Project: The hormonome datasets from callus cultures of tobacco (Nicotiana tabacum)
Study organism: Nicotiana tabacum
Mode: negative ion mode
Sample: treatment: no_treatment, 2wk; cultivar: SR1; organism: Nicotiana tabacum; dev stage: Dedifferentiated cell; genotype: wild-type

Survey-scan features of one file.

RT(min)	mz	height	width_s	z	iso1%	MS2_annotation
6.07	291.135	2.6e4	5	-	-
6.11	289.037	1.3e3	3	-	-
6.13	291.181	2.1e5	4	-	-
6.17	289.103	6.0e3	4	-	-
6.17	289.024	1.7e3	5	-	-
6.18	289.036	1.5e3	3	-	-
6.20	289.063	1.5e3	8	-	-
6.23	290.988	2.0e3	5	-	-
6.24	289.036	1.7e3	2	-	-
6.27	289.075	2.8e4	6	-	-
6.28	291.072	4.4e3	8	-	-
6.29	289.156	9.6e3	8	-	-
6.29	289.051	4.6e3	4	-	-
6.34	291.145	4.1e4	10	-	-
6.35	291.054	1.1e4	5	-	-
6.38	289.036	2.7e3	3	-	-
6.38	291.181	8.2e3	5	-	-
6.41	291.099	2.2e4	12	-	-
6.43	289.061	2.2e4	4	-	-
6.45	291.091	1.2e5	6	-	-
6.52	289.130	2.4e5	5	-	-
6.53	289.166	9.2e5	8	-	-
6.56	291.135	1.6e7	5	-	-
6.56	289.120	6.6e4	9	-	-
6.59	289.051	2.1e5	6	-	-
6.69	289.075	1.2e4	8	-	-
6.70	289.093	4.0e4	7	-	-
6.71	288.965	5.2e3	5	-	-
6.73	291.099	5.8e4	5	-	-
6.75	291.181	2.3e4	4	-	-
6.75	289.130	3.8e5	9	-	-
6.78	290.988	2.0e3	3	-	-
6.81	291.008	1.6e3	2	-	-
6.85	290.988	1.5e3	4	-	-
6.87	289.051	2.5e3	3	-	-
6.88	291.096	7.4e5	4	-	-
6.88	289.002	9.2e3	4	-	-
6.89	289.075	1.5e4	5	-	-
6.89	289.157	3.9e3	4	-	-
6.92	291.109	3.4e4	6	-	-
6.95	289.104	4.4e3	5	-	-
6.99	291.182	9.6e4	4	-	-
7.00	289.049	2.7e3	9	-	-
7.02	289.112	1.5e3	4	-	-
7.04	291.123	1.2e3	3	-	-
7.05	291.072	2.9e3	5	-	-
7.06	289.075	2.6e4	5	-	-
7.09	291.135	1.1e5	9	-	-
7.11	289.092	6.7e4	5	-	-
7.12	289.083	3.1e4	5	-	-
7.13	291.145	8.9e4	4	-	-
7.13	289.120	9.1e3	10	-	-
7.14	291.099	4.6e4	5	-	-
7.16	291.091	1.4e5	6	-	-
7.17	289.166	3.1e5	8	-	-
7.20	291.160	1.9e3	9	-	-
7.20	291.196	1.3e3	2	-	-
7.21	289.072	7.8e4	5	-	-
7.22	291.009	2.2e3	7	-	-
7.22	289.012	1.0e4	8	-	-
7.23	289.112	2.2e3	6	-	-
7.24	289.049	2.9e3	15	-	-
7.24	289.036	2.5e3	4	-	-
7.26	289.154	1.4e3	2	-	-
7.30	291.099	3.7e4	6	-	-
7.30	289.102	5.5e3	5	-	-
7.34	289.083	2.6e4	5	-	-
7.34	289.062	2.3e4	32	-	-
7.36	291.127	4.0e3	6	-	-
7.37	289.120	1.1e5	4	-	-
7.38	289.093	1.1e5	5	-	-
7.43	291.051	9.5e3	8	-	-
7.44	291.036	1.4e3	3	-	-
7.44	291.072	3.2e3	3	-	-
7.46	289.166	4.3e5	5	-	-
7.47	289.129	3.2e5	5	-	-
7.47	291.091	2.2e5	4	-	-
7.49	291.145	6.3e4	4	-	-
7.52	136.991	2.2e3	20	-	-
7.54	137.097	1.3e3	4	-	-
7.54	141.056	2.6e4	10	-	-
7.55	137.030	6.6e2	4	-	-
7.55	141.092	1.2e4	6	-	-
7.56	137.004	2.1e3	10	-	-
7.63	141.050	9.0e3	8	-	-
7.66	137.020	2.6e4	5	-	-
7.66	141.031	4.9e3	33	-	-
7.74	141.050	1.3e4	7	-	-
7.77	137.024	1.6e5	17	-	-
7.79	140.986	3.1e4	8	-	-
7.79	141.050	1.9e4	3	-	-
7.80	137.030	1.3e3	3	-	-
7.81	137.010	4.4e2	2	-	-
7.83	137.020	2.7e3	2	-	-
7.84	137.030	1.5e3	4	-	-
7.85	137.036	2.9e3	18	-	-
7.86	141.092	1.3e4	8	-	-
7.86	137.004	1.5e3	12	-	-
7.86	137.029	9.8e2	4	-	-
7.88	137.020	2.4e3	3	-	-
7.89	137.061	1.6e4	6	-	-
7.91	140.986	3.1e4	2	-	-
7.92	137.020	1.7e3	2	-	-
7.95	141.043	1.4e3	3	-	-
7.95	136.974	1.5e3	4	-	-
7.97	137.028	2.8e3	2	-	-
7.99	141.043	4.9e3	3	-	-
7.99	137.019	1.7e3	2	-	-
8.00	140.986	2.9e4	6	-	-
8.02	141.050	8.7e5	6	-	-
8.03	141.055	1.1e5	7	-	-
8.04	137.018	1.9e3	5	-	-
8.05	137.019	3.0e3	2	-	-
8.10	140.986	2.3e4	4	-	-
8.11	137.024	6.7e5	8	-	-
8.18	136.999	1.4e3	12	-	-
8.19	137.036	2.6e3	13	-	-
8.20	137.004	1.9e3	8	-	-
8.21	141.017	3.5e4	8	-	-
8.22	137.061	4.2e3	4	-	-
8.23	140.986	3.6e4	6	-	-
8.24	137.061	4.5e3	3	-	-
8.26	137.097	4.1e3	5	-	-
8.37	141.056	1.4e4	14	-	-
8.39	137.030	6.5e2	2	-	-
8.39	140.986	3.3e4	4	-	-
8.41	137.044	1.3e3	9	-	-
8.44	140.986	3.2e4	4	-	-
8.45	137.024	1.5e5	16	-	-
8.49	137.052	2.0e3	5	-	-
8.49	137.030	6.9e2	7	-	-
8.50	140.986	2.9e4	2	-	-
8.50	137.036	2.7e3	8	-	-
8.54	137.097	1.5e3	5	-	-
8.57	140.986	3.4e4	5	-	-
8.59	137.044	1.7e3	8	-	-
8.60	137.019	8.1e2	3	-	-
8.63	140.986	3.6e4	4	-	-
8.63	141.092	2.0e4	7	-	-
8.64	141.050	5.5e3	2	-	-
8.65	137.018	4.9e2	2	-	-
8.66	141.031	3.8e3	4	-	-
8.67	141.056	1.1e4	9	-	-
8.69	141.019	1.9e4	20	-	-
8.69	137.061	2.4e3	3	-	-
8.69	136.991	2.2e3	3	-	-
8.69	137.036	2.1e3	3	-	-
8.73	349.025	6.4e4	3	-	-
8.74	347.089	1.6e5	4	-	-
8.74	349.115	1.8e4	11	-	-
8.82	349.187	4.2e5	5	-	-
8.84	349.133	2.1e4	9	-	-
8.85	349.014	1.7e4	5	-	-
8.87	347.102	1.7e5	4	-	-
8.88	349.151	1.3e6	5	-	-
8.88	347.172	7.1e5	8	-	-
8.96	349.105	5.5e4	9	-	-
8.97	347.126	1.5e5	5	-	-
9.00	347.102	1.7e5	4	-	-
9.02	349.186	3.4e5	5	-	-
9.05	349.163	3.1e6	4	-	-
9.06	347.162	3.0e4	6	-	-
9.10	349.174	1.1e4	2	-	-
9.13	347.135	5.5e4	9	-	-
9.15	347.116	5.0e4	6	-	-
9.20	347.089	5.5e4	18	-	-
9.21	349.094	2.2e6	4	-	-
9.21	349.187	3.2e5	6	-	-
9.24	347.145	2.9e3	3	-	-
9.24	347.040	1.7e3	5	-	-
9.29	349.178	1.1e4	11	-	-
9.30	347.172	3.9e5	11	-	-
9.32	349.223	2.0e3	4	-	-
9.40	349.131	1.6e5	5	-	-
9.41	347.125	5.3e6	4	-	-
9.42	349.141	2.7e4	5	-	-
9.53	179.108	1.9e3	5	-	-
9.57	179.083	1.4e3	6	-	-
9.57	179.046	1.4e3	4	-	-
9.61	179.065	1.1e3	2	-	-
9.64	179.088	3.0e4	5	-	-
9.67	179.083	9.4e2	2	-	-
9.69	174.049	1.8e3	10	-	-
9.71	179.119	1.6e4	4	-	-
9.71	178.999	4.4e3	41	-	-
9.72	174.122	6.4e2	3	-	-
9.75	178.994	3.6e3	91	-	-
9.76	179.091	9.4e2	3	-	-
9.78	179.083	1.0e3	2	-	-
9.79	179.002	8.9e2	3	-	-
9.83	174.085	1.1e5	5	-	-
9.87	178.978	3.3e4	62	-	-
9.87	179.056	8.0e3	23	-	-
9.87	174.122	5.3e3	4	-	-
9.92	179.014	3.8e4	29	-	-
9.92	174.097	1.6e3	5	-	-
9.99	179.046	1.8e3	7	-	-
10.02	179.056	8.7e3	18	-	-
10.03	173.986	2.0e3	5	-	-
10.05	174.122	9.0e2	4	-	-
10.08	179.035	2.3e5	9	-	-
10.11	179.048	8.4e4	6	-	-
10.11	174.041	2.0e3	64	-	-
10.15	174.122	7.4e2	5	-	-
10.21	179.002	7.3e3	6	-	-
10.21	179.083	1.1e3	5	-	-
10.24	179.010	1.1e4	31	-	-
10.28	179.119	1.3e4	5	-	-
10.29	174.097	3.5e3	8	-	-
10.34	174.049	1.8e3	41	-	-
10.39	174.122	7.6e3	6	-	-
10.39	173.987	5.1e3	5	-	-
10.40	179.002	1.4e3	5	-	-
10.44	179.071	4.5e4	8	-	-
10.51	179.083	1.0e3	7	-	-
10.56	174.028	1.6e3	8	-	-
10.61	179.087	4.1e5	7	-	-
10.65	174.085	4.4e4	7	-	-
10.70	179.046	1.6e3	13	-	-
10.70	174.110	1.7e3	5	-	-
10.71	179.056	6.9e3	18	-	-
10.73	174.056	1.9e4	7	-	-	C10H8NO2-
10.77	179.108	2.6e3	8	-	-
10.89	178.978	1.5e4	5	-	-
10.90	179.046	2.2e3	6	-	-
10.93	179.082	7.7e2	4	-	-
10.94	174.049	2.0e3	7	-	-
11.04	174.056	1.5e4	18	-	-	C10H8NO2-
11.07	179.063	2.5e3	5	-	-
11.11	179.060	2.1e3	9	-	-
11.11	174.085	2.5e4	6	-	-
11.11	174.020	3.8e3	27	-	-
11.17	174.077	4.8e3	7	-	-
11.18	178.978	2.3e4	24	-	-
11.18	179.014	1.5e4	24	-	-
11.22	179.071	4.9e5	7	-	-
11.25	179.108	2.7e3	8	-	-
11.27	173.995	5.8e2	2	-	-
11.32	174.122	2.2e4	11	-	-
11.40	179.035	9.8e5	6	-	-
11.41	174.077	9.5e2	6	-	-
11.42	179.044	4.5e3	3	-	-
11.44	179.056	6.8e3	29	-	-
11.45	179.108	2.4e3	5	-	-
11.53	269.077	1.3e5	3	-	-
11.57	269.103	4.5e4	13	-	-
11.61	269.139	1.1e5	15	-	-
11.62	263.056	2.3e4	6	-	-
11.68	263.104	7.7e3	14	-	-
11.69	269.113	1.3e3	3	-	-
11.70	263.093	2.3e4	15	-	-
11.70	263.129	5.4e3	16	-	-
11.71	268.999	1.1e3	2	-	-
11.72	269.049	4.3e3	4	-	-
11.73	269.088	5.7e3	12	-	-
11.73	269.114	1.7e3	5	-	-
11.74	263.113	3.5e3	7	-	-
11.77	263.041	2.1e3	12	-	-
11.80	269.077	5.2e3	4	-	-
11.80	269.159	1.6e3	4	-	-
11.80	269.123	1.6e3	8	-	-
11.81	269.059	2.4e3	5	-	-
11.81	263.139	2.4e3	5	-	-
11.88	269.249	1.1e3	2	-	-
11.93	263.038	6.7e3	5	-	-
11.95	269.139	2.7e5	7	-	-
11.98	269.049	2.2e3	5	-	-
11.98	263.112	4.8e3	10	-	-
11.99	269.249	1.2e3	2	-	-
12.00	263.140	1.2e3	2	-	-
12.02	269.077	1.1e5	4	-	-
12.06	263.150	1.8e4	5	-	-
12.07	269.166	6.6e3	5	-	-
12.12	269.094	6.6e3	4	-	-
12.14	263.129	1.1e5	5	-	-
12.17	269.115	3.8e3	5	-	-
12.17	262.993	7.4e2	2	-	-
12.19	263.140	3.0e3	4	-	-
12.19	269.103	2.4e5	5	-	-
12.23	263.076	9.0e4	5	-	-
12.23	269.159	1.6e3	4	-	-
12.28	269.088	5.7e3	13	-	-
12.28	269.176	1.9e4	5	-	-
12.28	269.123	2.9e3	4	-	-
12.33	263.150	1.4e6	4	-	-
12.37	269.139	2.3e5	11	-	-
12.39	269.093	1.6e4	4	-	-
12.40	269.046	5.3e3	8	-	-
12.42	269.159	7.4e3	5	-	-
12.45	269.115	1.3e3	5	-	-
12.46	269.249	1.0e3	2	-	-
12.46	263.104	2.9e4	5	-	-
12.49	269.150	8.9e3	5	-	-
12.49	269.067	2.1e3	13	-	-
12.51	263.035	1.8e3	14	-	-
12.52	269.249	1.6e3	2	-	-
12.53	269.059	2.5e3	5	-	-
12.59	269.114	2.8e3	5	-	-
12.59	269.159	2.1e3	4	-	-
12.60	263.092	3.1e4	9	-	-
12.63	269.115	1.5e3	3	-	-
12.64	263.077	5.8e4	5	-	-
12.68	269.078	1.7e3	5	-	-
12.69	263.069	4.7e3	5	-	-
12.70	269.129	1.1e3	3	-	-
12.70	268.999	1.0e3	2	-	-
12.73	269.059	2.4e3	8	-	-
12.75	269.103	5.6e4	7	-	-
12.77	269.150	1.0e4	9	-	-
12.78	263.035	1.6e3	10	-	-
12.82	262.976	1.8e3	8	-	-
12.88	263.129	4.3e4	4	-	-
12.92	269.176	2.2e4	6	-	-
12.93	263.077	4.0e4	6	-	-
12.93	269.060	1.3e4	5	-	-
12.96	262.976	1.7e3	3	-	-
12.96	269.130	4.9e4	4	-	-
12.98	269.103	5.0e4	6	-	-
12.98	263.165	8.6e3	4	-	-
13.00	263.069	2.0e3	9	-	-
13.01	269.140	2.1e5	6	-	-
13.02	263.035	1.5e3	4	-	-
13.03	263.140	9.6e2	3	-	-
13.06	262.976	1.6e3	5	-	-
13.07	269.166	1.1e6	5	-	-
13.11	269.175	2.9e4	6	-	-
13.12	263.129	1.5e6	5	-	-
13.15	263.069	2.0e3	9	-	-
13.16	269.025	3.8e3	8	-	-
13.17	263.025	2.8e3	5	-	-
13.19	269.139	2.6e5	5	-	-
13.22	263.105	7.6e3	6	-	-
13.24	263.035	3.6e3	5	-	-
13.28	263.165	2.3e3	4	-	-
13.30	268.999	4.9e4	5	-	-
13.31	269.103	3.3e4	8	-	-
13.35	262.976	1.1e3	2	-	-
13.37	263.085	1.2e3	2	-	-
13.38	269.159	5.5e3	6	-	-
13.40	269.176	2.5e4	6	-	-
13.54	268.999	2.5e4	6	-	-
13.55	269.082	3.2e3	10	-	-
13.56	263.069	2.2e3	4	-	-
13.61	269.166	1.6e3	3	-	-
13.67	263.105	5.4e3	6	-	-
13.67	263.069	2.6e3	6	-	-
13.67	269.114	1.1e4	10	-	-
13.71	269.067	1.8e3	11	-	-
13.74	263.077	1.0e5	5	-	-
13.75	269.151	2.2e3	4	-	-
13.75	269.005	1.3e3	7	-	-
13.77	268.998	2.9e3	6	-	-
13.78	263.096	5.8e4	5	-	-
13.83	263.140	1.7e3	7	-	-
13.87	269.082	1.3e4	5	-	-
13.88	263.068	1.2e3	4	-	-
13.92	263.140	1.9e3	8	-	-
13.92	263.035	1.3e3	3	-	-
13.98	263.095	2.4e4	5	-	-
13.98	269.139	1.2e6	5	-	-
13.98	263.150	1.7e4	5	-	-
14.01	269.059	3.0e3	5	-	-
14.01	263.106	8.7e3	5	-	-
14.01	263.069	1.7e3	3	-	-
14.02	263.041	1.9e3	6	-	-
14.05	263.035	1.6e3	5	-	-
14.07	268.999	9.3e3	6	-	-
14.08	269.076	1.3e3	3	-	-
14.08	263.069	1.3e3	3	-	-
14.10	269.067	1.5e3	8	-	-
14.13	262.993	1.2e3	3	-	-
14.14	269.082	1.8e3	3	-	-
14.15	263.069	1.3e3	6	-	-
14.15	263.035	1.0e3	3	-	-
14.20	269.067	1.9e3	3	-	-
14.22	263.041	2.3e3	12	-	-
14.23	269.082	1.2e3	3	-	-
14.24	263.035	1.5e3	2	-	-
14.28	269.176	9.8e4	7	-	-
14.32	269.017	1.3e3	3	-	-
14.33	263.069	1.3e3	3	-	-
14.35	269.139	1.9e5	6	-	-
14.37	263.035	1.3e3	5	-	-
14.38	269.212	6.0e3	179	-	-
14.40	263.069	1.3e3	9	-	-
14.40	269.067	1.4e3	4	-	-
14.41	269.088	9.9e3	74	-	-
14.43	263.006	2.9e4	5	-	-
14.43	268.999	2.6e3	6	-	-
14.48	263.105	3.0e3	4	-	-
14.53	214.080	1.2e3	2	-	-
14.55	209.014	1.2e3	3	-	-
14.55	209.057	1.1e3	4	-	-
14.56	209.155	1.2e3	3	-	-
14.57	214.072	1.0e3	3	-	-
14.59	209.102	7.6e2	3	-	-
14.62	214.117	1.5e5	5	-	-
14.62	209.056	1.7e3	9	-	-
14.69	214.145	3.4e5	6	-	-
14.71	209.082	3.0e4	9	-	-
